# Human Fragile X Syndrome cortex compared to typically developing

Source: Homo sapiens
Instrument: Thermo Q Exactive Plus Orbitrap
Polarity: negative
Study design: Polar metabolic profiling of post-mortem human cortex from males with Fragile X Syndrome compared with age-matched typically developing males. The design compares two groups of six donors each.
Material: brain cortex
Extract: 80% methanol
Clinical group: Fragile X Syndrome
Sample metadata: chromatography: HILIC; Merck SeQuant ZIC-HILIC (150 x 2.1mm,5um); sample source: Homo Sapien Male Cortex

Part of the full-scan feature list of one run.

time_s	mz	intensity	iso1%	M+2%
387	131.090	2.2e5	-	-
387	151.018	1.3e5	-	-
387	89.020	7.0e4	-	-
387	476.183	4.1e4	-	-
387	166.065	3.7e4	-	-
387	103.998	3.5e4	-	-
388	293.115	5.5e4	-	-
388	151.044	5.2e4	-	-
388	233.078	4.4e4	-	-
388	129.038	3.9e4	-	-
388	116.066	3.6e4	-	-
389	258.182	4.3e4	-	-
390	116.927	7.0e4	-	-
390	198.954	6.5e4	-	-
390	143.045	4.4e4	-	-
390	417.078	3.6e4	-	-
391	151.019	2.3e5	-	-
391	366.050	1.1e5	14	-
391	165.076	1.0e5	-	-
391	188.981	6.6e4	-	-
391	784.151	6.3e4	-	-
391	206.163	4.2e4	-	-
393	153.029	2.1e5	-	-
393	213.000	1.5e5	-	-
393	151.016	7.5e4	-	-
393	74.992	6.3e4	-	-
393	230.998	3.3e4	-	-
393	149.060	2.8e4	-	-
394	215.103	2.6e5	12	-
394	151.030	2.3e5	-	-
394	344.067	1.8e5	14	-
394	96.976	1.1e5	-	-
394	413.124	7.5e4	-	-
394	150.964	7.4e4	-	-
394	126.091	3.4e4	-	-
394	362.114	4.3e4	-	-
396	143.107	2.5e5	-	-
396	129.091	1.7e5	-	-
396	95.979	1.5e5	-	-
396	256.059	1.2e5	15	35
